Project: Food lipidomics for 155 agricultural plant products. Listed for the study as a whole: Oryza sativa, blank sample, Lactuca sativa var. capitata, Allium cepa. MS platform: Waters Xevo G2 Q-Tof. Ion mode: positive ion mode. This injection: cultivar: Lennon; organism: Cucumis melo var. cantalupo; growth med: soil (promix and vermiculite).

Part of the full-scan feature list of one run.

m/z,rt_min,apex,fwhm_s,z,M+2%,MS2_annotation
381.079,0.23,1.9e3,2,1,-,
134.082,0.23,1.8e3,3,-,-,
203.053,0.23,2.2e3,2,-,-,
757.194,0.24,7.6e3,7,1,-,
611.159,0.24,4.2e3,7,-,-,
773.195,0.24,2.7e3,4,-,-,
219.026,0.24,2.0e3,4,-,-,
263.016,0.24,1.9e3,3,-,-,
741.199,0.25,2.5e3,4,-,-,
596.160,0.25,1.9e3,4,1,-,
595.161,0.26,4.7e3,6,1,8,
138.054,0.26,2.1e3,4,-,-,
150.077,0.26,1.7e3,4,1,-,
291.047,0.27,2.6e4,5,1,-,
759.332,0.27,1.0e4,3,-,-,
285.109,0.27,3.8e3,4,-,-,
223.132,0.27,2.3e3,6,-,-,
331.150,0.29,2.7e3,5,-,-,
283.093,0.29,2.6e3,3,-,-,
275.073,0.30,1.0e4,5,-,-,
189.039,0.30,3.3e3,7,-,-,
217.070,0.30,2.0e3,5,-,-,
773.186,0.32,2.0e3,7,1,-,
231.157,0.32,1.7e3,7,-,-,
229.143,0.33,8.3e3,5,-,-,
738.404,0.36,2.6e4,8,1,14,C38H60NO13+
721.377,0.36,2.0e3,8,-,-,
217.049,0.38,4.3e3,7,-,-,
559.326,0.38,1.9e3,10,1,-,
499.304,0.40,3.5e4,10,1,7,
576.351,0.41,2.7e4,10,1,9,
481.293,0.41,4.4e3,9,1,7,
590.369,0.43,2.5e3,10,1,-,
269.199,0.58,2.4e3,4,-,-,
268.193,0.64,2.0e3,5,-,-,
269.200,0.67,3.4e3,8,-,-,
268.191,0.80,3.5e3,4,-,-,
267.184,0.81,8.4e3,6,-,-,
277.219,1.24,2.1e3,5,-,-,
309.119,1.25,3.2e3,7,-,-,
316.285,1.28,3.3e3,6,-,-,
149.025,1.29,5.1e3,6,1,-,
279.159,1.32,2.8e3,6,-,-,
518.323,1.43,3.8e3,11,-,-,
409.274,1.53,2.7e3,4,-,-,
318.300,1.54,3.1e3,5,1,-,
1037.320,1.60,1.8e3,3,2,-,
520.338,1.73,5.1e3,11,1,5,
1033.070,1.76,1.9e3,4,2,-,
1033.321,1.76,2.5e3,3,2,-,
326.378,1.76,2.0e3,4,1,-,
487.295,1.83,6.9e3,4,1,4,
504.323,1.84,1.5e4,4,1,4,
545.351,1.84,4.2e3,4,-,-,
546.365,1.84,3.9e3,4,1,-,
742.469,1.85,4.0e3,6,1,10,
518.336,1.85,2.5e3,4,-,-,
532.358,1.85,1.9e3,4,1,-,
747.426,1.87,2.3e3,5,-,-,
601.428,1.88,1.9e3,6,-,-,
758.466,1.89,6.2e3,3,1,14,
740.456,1.90,7.5e3,5,1,-,
745.413,1.91,2.8e3,2,1,-,
496.338,1.93,1.0e4,5,1,4,LPC 16:0; C24H50NO7P [M+H]+
454.291,1.95,4.5e3,5,1,3,
1032.824,1.98,3.2e3,4,-,-,
1033.322,1.99,1.1e4,4,2,-,
1033.071,1.99,1.0e4,4,2,-,
393.278,1.99,2.4e3,2,1,-,
353.268,2.01,3.3e4,4,1,-,
261.222,2.01,1.1e4,4,1,-,
375.252,2.01,1.1e4,4,-,-,
370.295,2.01,9.3e3,4,1,-,
243.212,2.01,3.1e3,5,1,-,
335.259,2.01,2.7e3,5,-,-,
686.447,2.07,2.1e3,5,1,-,
618.428,2.08,5.2e3,5,-,-,
619.433,2.08,4.1e3,6,1,-,
1029.325,2.13,3.4e4,4,2,-,
1029.075,2.13,2.7e4,4,2,-,
1028.823,2.13,1.2e4,4,-,-,
1371.763,2.13,9.7e3,5,1,10,
1371.429,2.13,4.4e3,4,3,-,
788.514,2.16,1.7e3,8,-,-,
856.542,2.17,1.6e4,4,1,18,
840.546,2.17,9.3e3,5,1,11,
383.317,2.17,4.9e3,5,-,-,
771.500,2.17,3.1e3,4,-,-,
861.494,2.17,3.0e3,4,1,-,
845.500,2.17,2.9e3,4,1,-,
838.531,2.17,2.8e3,6,-,-,
609.451,2.17,2.3e3,5,-,-,
566.381,2.19,2.0e5,5,1,7,
712.467,2.21,1.8e3,4,-,-,
430.390,2.28,2.2e3,5,-,-,
315.253,2.31,4.6e4,5,1,-,
355.284,2.31,9.5e3,4,1,-,
263.237,2.31,8.4e3,5,1,2,
377.264,2.31,5.4e3,5,-,-,
337.274,2.31,4.8e3,5,1,-,
245.226,2.31,2.0e3,4,1,-,
301.238,2.32,2.5e3,5,1,-,
646.458,2.34,1.8e3,5,-,-,
726.475,2.35,1.0e4,4,1,8,
731.432,2.36,4.6e3,3,1,12,
1163.000,2.37,5.0e3,2,3,-,
256.264,2.39,4.2e3,3,-,-,
567.394,2.40,3.2e3,3,-,-,
743.435,2.40,2.8e3,4,1,-,
738.481,2.40,4.3e3,3,1,-,
826.524,2.40,2.5e3,4,-,-,
721.457,2.40,2.5e3,6,-,-,
559.398,2.40,1.9e3,2,1,-,
524.374,2.41,2.5e3,5,-,-,
784.478,2.43,1.8e3,3,1,-,
566.399,2.51,7.4e3,9,-,-,
331.284,2.51,7.4e3,5,1,-,
313.273,2.51,5.0e3,3,1,-,
181.124,2.53,2.6e3,12,1,-,
601.422,2.56,1.4e5,8,1,10,C40H57O4+
583.413,2.56,4.2e4,8,1,12,
565.403,2.56,1.4e4,8,-,-,
1157.670,2.56,1.1e4,6,3,-,
600.416,2.59,8.6e4,14,-,-,
567.415,2.59,2.5e3,11,1,-,
599.410,2.61,4.9e3,8,-,-,
357.299,2.61,4.5e3,6,-,-,
820.548,2.64,1.1e4,6,1,-,
824.553,2.64,5.1e3,5,1,14,
840.547,2.64,4.1e3,8,1,15,
419.781,2.64,3.7e3,9,2,-,
418.771,2.64,1.7e3,5,-,-,
282.222,2.68,1.6e4,3,1,-,
1072.215,2.69,3.2e3,3,3,-,
601.423,2.72,4.4e5,5,1,10,C40H57O4+
583.413,2.72,3.4e4,6,1,-,
491.353,2.72,2.9e3,4,1,-,
228.195,2.72,2.9e3,4,-,-,
986.604,2.74,1.7e4,5,1,20,
970.608,2.74,3.1e3,6,1,-,
991.554,2.74,2.3e3,6,-,-,
810.527,2.79,3.7e3,7,1,16,
804.535,2.79,2.1e3,7,1,-,
762.494,2.80,9.1e3,4,1,9,
284.295,2.82,1.0e4,4,-,-,
428.786,2.83,1.9e3,7,2,-,
822.563,2.85,1.1e4,15,1,18,
420.785,2.85,2.9e3,6,2,-,
433.796,2.88,9.5e3,7,2,-,
432.789,2.88,3.3e3,7,2,-,
184.074,2.88,2.2e3,8,-,-,
848.579,2.90,3.3e4,6,1,-,
441.793,2.90,4.8e3,7,2,-,
806.533,2.92,2.7e4,8,1,-,
412.770,2.92,2.9e3,8,2,-,
970.604,2.92,1.7e3,6,1,-,
410.777,2.94,1.8e3,10,2,-,
824.551,2.96,9.6e4,6,1,-,
829.504,2.96,8.1e3,6,1,8,
813.527,2.96,5.8e3,11,-,-,
812.539,2.96,4.9e3,8,-,-,
866.591,2.96,3.4e3,9,-,-,
865.580,2.96,2.9e3,6,-,-,
808.554,3.00,2.5e4,7,1,-,
773.519,3.00,2.2e4,7,1,5,
612.471,3.00,8.7e3,5,1,-,
813.514,3.00,7.0e3,11,-,-,
811.507,3.00,2.3e3,10,-,-,
794.532,3.00,2.0e3,10,1,-,
814.544,3.00,1.8e3,10,-,-,
756.521,3.00,1.7e3,8,-,-,
611.469,3.02,5.3e3,10,-,-,
600.416,3.05,4.7e4,7,-,-,
601.423,3.06,7.4e4,9,1,8,C40H57O4+
850.593,3.06,2.2e4,7,1,17,
434.804,3.06,5.6e3,7,2,-,
442.801,3.06,4.9e3,7,2,-,
432.786,3.06,1.8e3,9,-,-,
809.552,3.08,1.2e4,14,1,-,
421.783,3.08,3.1e3,7,-,-,
413.780,3.11,3.2e3,9,-,-,
450.357,3.11,2.0e3,8,-,-,
585.427,3.15,1.5e5,7,1,9,C40H57O3+
567.418,3.15,7.6e4,7,1,10,C40H55O2+
391.283,3.15,4.9e4,9,1,3,
584.420,3.15,4.4e4,7,-,-,
592.455,3.15,1.5e4,6,1,-,C35H62NO6+
149.024,3.15,1.4e4,7,1,-,
181.123,3.15,8.8e3,7,1,-,
395.367,3.15,7.5e3,6,-,-,
167.035,3.15,7.3e3,9,-,-,
279.158,3.15,6.9e3,10,1,-,
788.541,3.15,6.0e3,7,-,-,
772.549,3.15,2.2e3,11,-,-,
209.081,3.15,2.2e3,9,-,-,
413.379,3.15,2.1e3,6,-,-,
424.791,3.15,2.0e3,10,2,-,
798.573,3.15,1.8e3,15,-,-,
371.314,3.18,3.0e3,10,-,-,
856.520,3.21,1.3e5,6,1,19,
826.592,3.21,6.1e4,12,1,12,
430.801,3.21,1.8e4,10,2,-,
422.804,3.21,8.9e3,8,2,-,
796.546,3.21,3.3e3,13,1,-,
807.528,3.21,1.7e3,11,-,-,
784.546,3.24,1.2e5,8,1,13,
409.779,3.24,1.2e4,8,2,-,
339.268,3.24,9.7e3,15,2,-,
401.781,3.24,9.1e3,8,-,-,
872.527,3.24,8.6e3,8,-,-,
661.540,3.24,2.6e3,11,-,-,
790.550,3.28,4.1e3,15,1,-,
782.509,3.28,2.5e3,6,-,-,
802.565,3.31,4.4e3,7,-,-,
338.340,3.33,2.4e4,11,-,-,
425.799,3.33,2.3e3,7,2,-,
840.545,3.33,1.8e3,10,1,-,
594.472,3.36,3.3e4,6,1,11,
584.421,3.36,2.3e4,9,-,-,
339.344,3.36,1.3e4,7,-,-,
808.543,3.36,4.0e3,8,-,-,
858.536,3.39,3.7e4,6,-,-,
941.599,3.39,1.8e4,6,-,-,
755.524,3.39,6.2e3,7,1,-,
810.568,3.39,5.9e3,11,-,-,
952.594,3.39,4.7e3,10,-,-,
798.560,3.39,4.5e3,16,1,-,
820.524,3.39,3.9e3,9,-,-,
410.282,3.39,3.8e3,8,-,-,
788.526,3.39,3.0e3,7,-,-,
928.599,3.45,7.3e3,6,-,-,
551.423,3.47,4.7e5,6,1,10,
568.426,3.47,7.9e4,6,-,-,
569.432,3.47,6.3e4,6,1,-,
175.149,3.47,3.7e3,8,-,-,
419.318,3.47,2.2e3,7,-,-,
413.799,3.47,2.1e3,13,-,-,
219.175,3.47,1.8e3,8,-,-,
834.536,3.50,1.5e5,8,-,-,
724.489,3.50,3.2e4,6,1,-,C40H71NO8P+
836.542,3.50,2.9e4,6,-,-,
765.528,3.50,1.3e4,7,-,-,
627.469,3.50,3.9e3,7,1,-,
550.418,3.50,3.2e3,7,-,-,
549.407,3.50,3.0e3,8,-,-,
392.779,3.50,2.2e3,14,-,-,
954.613,3.53,1.7e6,6,1,16,
613.482,3.53,5.6e4,6,-,-,
595.468,3.53,6.4e3,8,-,-,
752.523,3.53,6.3e3,10,1,16,
937.587,3.53,4.8e3,6,-,-,
813.582,3.53,3.8e3,12,1,-,
777.539,3.53,2.5e3,11,-,-,
854.626,3.53,2.2e3,9,-,-,
760.511,3.57,1.2e5,8,-,-,
850.543,3.57,3.0e4,8,-,-,
833.515,3.57,2.4e4,9,-,-,
861.557,3.57,7.6e3,6,-,-,
774.557,3.57,2.4e3,21,-,-,
778.536,3.60,1.3e6,8,1,-,PC 36:6; C44H76NO8P [M+H]+
782.549,3.60,6.9e3,13,-,-,
736.489,3.64,1.1e5,6,-,-,PE 36:6; C41H70NO8P [M+H]+
573.486,3.64,3.7e4,15,1,-,
1523.028,3.64,1.7e4,8,1,33,
740.519,3.64,4.1e3,8,-,-,
1471.980,3.64,3.9e3,6,-,-,
810.547,3.64,1.9e3,15,-,-,
762.524,3.67,6.0e4,13,1,-,PG 34:3; C40H73O10P [M+NH4]+
745.499,3.67,3.0e4,13,-,-,
728.520,3.67,2.8e4,9,1,-,PC 32:3; C40H74NO8P [M+H]+
1488.014,3.67,1.2e4,9,-,-,
1490.009,3.67,2.4e3,15,-,-,
688.485,3.67,2.4e3,13,-,-,
747.501,3.67,2.0e3,19,-,-,
956.628,3.71,9.9e4,7,-,-,
551.423,3.71,8.5e4,7,1,9,
754.536,3.71,5.5e4,7,1,15,
726.505,3.71,3.9e4,7,1,-,C40H73NO8P+
766.542,3.71,3.8e4,7,1,-,
568.426,3.71,3.3e4,9,1,-,
958.633,3.71,2.0e4,5,-,-,
790.543,3.71,1.3e4,9,1,-,
597.488,3.71,7.0e3,13,-,-,
700.488,3.71,4.7e3,13,-,-,
430.373,3.75,1.2e4,16,-,-,
424.795,3.75,1.9e3,15,-,-,
792.560,3.78,3.3e6,6,1,15,
613.481,3.78,3.5e5,6,1,11,C39H64O5 [M+H]+
714.550,3.78,1.2e5,6,-,-,
696.538,3.78,4.5e4,11,-,-,
775.534,3.78,3.8e4,6,1,-,
335.258,3.78,3.2e4,6,1,-,
780.551,3.82,6.5e5,11,1,-,PC 36:5; C44H78NO8P [M+H]+
833.587,3.82,1.6e4,11,1,-,
1477.036,3.82,1.3e4,11,-,-,
742.537,3.82,1.2e4,26,1,-,
864.572,3.82,3.9e3,11,-,-,
1539.063,3.82,3.4e3,17,1,-,
1560.093,3.82,2.3e3,11,-,-,
1476.009,3.82,2.1e3,13,-,-,
702.504,3.86,4.0e4,11,1,-,
1465.026,3.86,2.3e4,9,1,39,
730.535,3.86,1.4e4,15,1,-,
1501.048,3.86,9.5e3,6,-,-,
685.476,3.86,7.5e3,6,1,-,
1460.011,3.86,7.0e3,6,-,-,
784.562,3.86,4.6e3,9,-,-,
932.628,3.89,5.3e5,6,1,17,
768.559,3.89,1.5e5,7,-,-,
549.486,3.89,9.6e4,9,-,-,
721.499,3.89,4.9e4,9,-,-,
429.372,3.89,3.1e4,9,-,-,
838.571,3.89,2.7e4,13,-,-,
698.554,3.89,2.3e4,11,-,-,
770.565,3.89,2.2e4,7,1,-,
728.520,3.89,1.3e4,9,1,-,
753.547,3.89,7.4e3,11,-,-,
1520.071,3.89,2.4e3,13,-,-,
711.494,3.89,2.4e3,9,-,-,
752.534,3.89,2.2e3,15,-,-,
535.466,3.89,2.2e3,11,-,-,
764.541,3.93,9.1e4,9,1,-,PG 34:2; C40H75O10P [M+NH4]+
575.502,3.93,6.8e4,7,1,-,
958.644,3.93,6.4e4,13,-,-,
747.515,3.93,5.0e4,11,1,-,
1503.064,3.93,3.4e4,11,1,41,
806.568,3.93,1.1e4,9,1,-,
1441.026,3.93,9.0e3,13,-,-,
1527.064,3.93,3.5e3,11,-,-,
1529.078,3.93,1.8e3,11,1,-,
756.551,3.97,2.0e6,9,1,11,PC 34:3; C42H78NO8P [M+H]+
1512.095,3.97,7.0e4,11,-,-,
1514.103,3.97,2.9e4,7,1,-,
1480.066,3.97,1.4e4,9,1,9,
1461.017,3.97,8.1e3,9,1,72,
814.604,3.97,4.6e3,11,1,-,
1536.094,3.97,4.0e3,7,1,-,
1439.015,3.97,3.9e3,13,-,-,
1494.054,3.97,3.3e3,11,1,-,
908.632,3.97,2.3e3,19,-,-,
714.504,4.00,6.1e5,9,1,11,PE 34:3; C39H72NO8P [M+H]+
795.578,4.00,1.2e5,9,1,-,
1470.052,4.00,5.5e4,9,-,-,
1496.067,4.00,2.7e4,6,1,44,
1538.115,4.00,2.3e4,9,1,-,
1472.059,4.00,2.2e4,9,1,-,
1491.048,4.00,1.3e4,15,1,-,
744.551,4.00,1.3e4,13,1,-,
616.498,4.00,1.2e4,13,1,-,
1533.090,4.00,5.1e3,11,1,-,
1400.995,4.00,4.0e3,8,-,-,
782.566,4.04,7.1e5,11,1,14,
740.523,4.04,1.1e5,13,1,-,PE 36:4; C41H74NO8P [M+H]+
704.520,4.04,4.5e4,8,1,11,
577.516,4.04,3.3e4,8,1,-,
749.530,4.04,1.9e4,8,-,-,
1443.041,4.04,1.3e4,11,1,34,
1454.017,4.04,1.1e4,8,1,40,
1564.129,4.04,6.1e3,11,1,-,
1522.089,4.04,5.3e3,6,-,-,
1531.099,4.04,4.3e3,8,1,-,
688.495,4.04,4.1e3,10,-,-,
1524.094,4.04,2.1e3,15,-,-,
934.643,4.07,5.2e4,6,-,-,
687.492,4.07,4.4e3,8,-,-,
732.551,4.11,3.0e4,8,1,11,
690.507,4.11,5.2e3,13,-,-,
322.268,4.11,3.7e3,8,-,-,
826.590,4.11,1.9e3,13,1,-,
413.797,4.11,1.7e3,9,-,-,
808.583,4.14,3.5e4,9,1,-,
913.673,4.14,7.0e3,7,1,-,
1541.126,4.14,3.8e3,17,-,-,
1446.064,4.14,3.2e3,15,1,-,
891.567,4.14,2.6e3,6,-,-,
758.566,4.18,1.8e6,11,1,11,PC 34:2; C42H80NO8P [M+H]+
770.574,4.18,2.8e5,9,1,13,
1516.129,4.18,5.8e4,7,1,41,
592.501,4.18,1.6e4,9,-,-,
730.537,4.18,1.1e4,11,1,-,
1469.056,4.18,9.7e3,15,-,-,
1472.075,4.18,7.9e3,13,1,-,
313.274,4.18,4.9e3,9,-,-,
753.547,4.18,4.7e3,13,-,-,
817.621,4.18,3.8e3,11,1,-,
601.513,4.18,1.9e3,17,-,-,
1528.113,4.18,1.7e3,22,1,-,
716.519,4.22,4.8e5,9,1,12,PE 34:2; C39H74NO8P [M+H]+
766.557,4.22,5.1e4,17,1,-,
1432.036,4.22,4.9e4,13,1,-,
577.516,4.22,4.9e4,9,1,-,
960.660,4.22,4.9e4,7,1,20,
1474.085,4.22,4.1e4,11,1,-,
749.531,4.22,3.0e4,9,1,-,
758.471,4.22,1.8e4,11,-,-,
1465.052,4.22,1.5e4,11,1,43,
1507.096,4.22,1.1e4,9,1,50,
1495.081,4.22,6.1e3,13,-,-,
1497.085,4.22,3.6e3,9,-,-,
1537.131,4.22,3.0e3,15,-,-,
